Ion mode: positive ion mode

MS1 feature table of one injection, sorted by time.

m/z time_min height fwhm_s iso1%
299.895 17.91 5.1e1 4 -
408.781 17.92 7.3e1 7 -
453.777 17.92 4.6e1 4 32
117.939 17.92 2.6e1 6 -
152.997 17.93 2.0e1 5 -
217.860 17.93 2.0e1 3 -
201.004 17.94 2.3e1 4 -
176.974 17.94 1.8e1 4 -
136.458 17.94 2.4e1 7 -
171.992 17.95 6.4e1 17 -
146.977 17.95 3.4e1 6 -
210.923 17.96 6.2e1 7 -
386.833 17.96 5.6e1 4 -
133.972 17.96 3.5e1 8 -
183.986 17.96 2.6e1 7 -
335.876 17.96 2.5e1 3 -
103.957 17.96 1.7e1 8 -
338.842 17.97 6.9e1 5 -
185.958 17.97 6.8e1 11 -
236.948 17.97 4.6e1 5 -
163.992 17.97 2.2e1 3 -
383.805 17.97 2.2e1 5 -
562.670 17.97 1.9e1 4 -
305.863 17.98 6.4e1 5 -
249.391 17.98 3.0e1 6 -
356.850 17.99 1.7e1 4 -
209.918 17.99 1.6e1 6 -
223.910 17.99 3.3e1 9 -
451.781 17.99 2.7e1 12 -
223.988 17.99 1.8e1 5 -
185.911 17.99 1.5e1 9 -
385.822 18.00 7.7e1 6 -
117.935 18.00 2.8e1 6 -
603.692 18.00 2.0e1 5 -
351.875 18.00 1.8e1 4 -
270.891 18.00 1.8e1 4 -
539.697 18.00 1.7e1 4 -
242.892 18.00 1.6e1 7 -
457.770 18.00 1.5e1 4 -
309.843 18.01 3.2e1 6 -
607.652 18.01 2.4e1 5 -
206.428 18.01 1.8e1 5 -
724.578 18.01 1.6e1 6 -
166.447 18.01 1.4e1 12 -
310.850 18.02 5.6e1 14 -
125.469 18.02 3.0e1 6 -
276.897 18.02 2.5e1 9 -
153.000 18.03 2.1e1 5 -
486.764 18.03 1.7e1 6 -
459.746 18.03 1.4e1 5 -
165.448 18.04 6.4e1 11 17
414.744 18.05 5.9e1 10 -
115.969 18.05 5.4e1 17 -
410.774 18.05 3.4e1 8 -
336.865 18.05 2.8e1 3 -
146.981 18.05 1.9e1 3 -
409.788 18.05 1.4e1 5 -
275.889 18.06 3.6e1 8 -
259.889 18.06 3.0e1 4 -
579.646 18.06 1.6e1 4 -
171.994 18.07 4.6e1 7 -
137.988 18.07 2.3e1 6 -
415.751 18.08 2.8e1 4 -
125.969 18.08 2.0e1 3 -
318.794 18.08 1.9e1 8 -
152.993 18.08 1.7e1 6 -
230.890 18.08 1.7e1 4 -
338.841 18.09 5.3e1 5 -
293.844 18.10 7.0e1 11 -
140.952 18.10 2.3e1 8 -
125.468 18.10 2.0e1 4 -
144.934 18.10 1.8e1 7 -
185.914 18.10 1.5e1 6 -
408.780 18.11 3.8e1 6 -
411.786 18.11 1.5e1 5 -
143.961 18.12 5.1e1 13 -
275.883 18.12 3.4e1 4 -
156.969 18.12 2.8e1 4 -
145.929 18.14 2.6e1 4 -
153.943 18.15 2.2e1 7 -
111.971 18.15 6.3e1 5 -
165.450 18.15 3.0e1 6 -
386.835 18.15 1.9e1 5 -
294.844 18.15 1.8e1 4 -
117.940 18.16 2.9e1 3 -
144.937 18.16 1.9e1 6 -
415.746 18.18 2.0e1 5 -
144.981 18.18 1.3e1 6 -
275.886 18.21 2.6e1 5 -
244.874 18.21 1.5e1 7 -
182.979 18.21 6.7e1 7 -
338.845 18.21 3.9e1 9 -
241.884 18.21 1.6e1 3 -
414.743 18.22 3.6e1 4 -
112.956 18.22 3.3e1 10 -
149.948 18.22 1.9e1 5 -
287.894 18.23 2.6e1 4 -
149.954 18.26 1.9e1 4 -
415.763 18.26 1.6e1 7 -
142.963 18.26 4.2e1 4 -
146.935 18.26 1.4e1 5 -
334.868 18.27 2.2e1 3 -
414.747 18.28 2.7e1 3 -
310.846 18.28 2.6e1 10 -
118.945 18.28 2.5e1 5 -
385.831 18.28 1.4e1 4 -
112.955 18.30 2.0e1 9 -
171.996 18.30 1.4e1 5 -
145.933 18.32 4.1e1 7 -
287.890 18.32 2.0e1 4 -
146.940 18.32 1.9e1 6 -
115.967 18.32 2.6e1 10 -
159.972 18.36 4.5e1 6 -
143.958 18.36 4.1e1 13 -
154.982 18.36 3.7e1 5 -
117.935 18.37 4.2e1 9 -
258.887 18.37 6.3e1 13 -
193.923 18.37 5.0e1 10 -
111.969 18.37 2.3e1 6 -
363.788 18.37 1.6e1 4 -
114.966 18.39 3.2e1 3 -
334.877 18.40 1.5e1 4 -
118.944 18.41 3.5e1 7 -
156.965 18.41 1.3e1 2 -
112.960 18.42 2.1e1 5 -
100.931 18.44 1.8e1 5 -
234.943 18.45 2.1e1 4 -
142.961 18.46 4.2e1 9 -
139.967 18.46 3.7e1 10 -
408.786 18.46 1.7e1 2 -
246.863 18.48 3.7e1 3 -
275.895 18.48 1.8e1 5 -
112.955 18.49 1.4e1 5 -
184.982 18.50 2.1e1 4 -
145.936 18.51 4.2e1 7 -
159.969 18.51 3.9e1 5 -
111.970 18.52 2.1e1 5 -
338.839 18.53 1.9e1 4 -
130.966 18.54 6.5e1 15 -
107.953 18.54 1.5e1 14 -
100.931 18.55 2.0e1 4 -
143.959 18.56 3.8e1 7 -
146.936 18.56 2.4e1 9 -
193.922 18.57 3.1e1 8 -
159.967 18.58 3.0e1 8 -
163.941 18.59 1.4e1 4 -
159.970 18.64 2.0e1 5 -
128.954 18.65 5.0e1 4 -
139.963 18.67 2.7e1 4 -
145.932 18.68 4.2e1 6 -
142.966 18.68 2.5e1 3 -
246.860 18.69 1.9e1 5 -
193.917 18.69 1.9e1 7 -
143.961 18.70 4.1e1 6 -
258.885 18.70 3.7e1 3 -
338.844 18.70 1.5e1 2 -
163.941 18.70 1.4e1 4 -
139.968 18.73 2.8e1 4 -
146.939 18.76 2.3e1 11 -
100.935 18.76 1.9e1 3 -
163.946 18.76 1.7e1 3 -
100.929 18.78 1.5e1 3 -
143.957 18.81 3.3e1 6 -
159.965 18.82 1.8e1 4 -
145.929 18.84 4.4e1 5 -
145.932 18.85 4.4e1 4 -
142.966 18.87 2.2e1 10 -
139.961 18.87 2.0e1 7 -
118.943 18.87 6.8e1 20 -
182.973 18.87 1.8e1 3 -
100.933 18.88 1.6e1 5 -
107.953 18.92 2.1e1 10 -
128.952 18.93 4.7e1 10 -
146.936 18.93 2.5e1 12 -
100.934 18.97 2.0e1 9 -
143.961 19.03 2.9e1 6 -
128.953 19.04 4.5e1 8 -
146.934 19.04 2.0e1 6 -
130.966 19.05 3.7e1 15 -
186.959 19.06 3.6e1 7 -
114.966 19.10 1.6e1 5 -
107.952 19.14 2.5e1 21 -
146.939 19.15 1.8e1 5 -
158.961 19.19 7.0e1 11 -
128.952 19.20 3.3e1 9 -
100.934 19.23 1.3e1 13 -
130.966 19.25 3.8e1 13 -
107.947 19.26 2.4e1 5 -
186.958 19.26 2.4e1 3 -
143.958 19.29 3.0e1 11 -
139.971 19.29 2.2e1 6 -
163.941 19.30 2.0e1 22 -
139.962 19.31 1.3e1 7 -
159.967 19.35 1.3e1 4 -
146.937 19.36 1.8e1 7 -
145.931 19.41 5.3e1 11 -
186.957 19.42 2.5e1 6 -
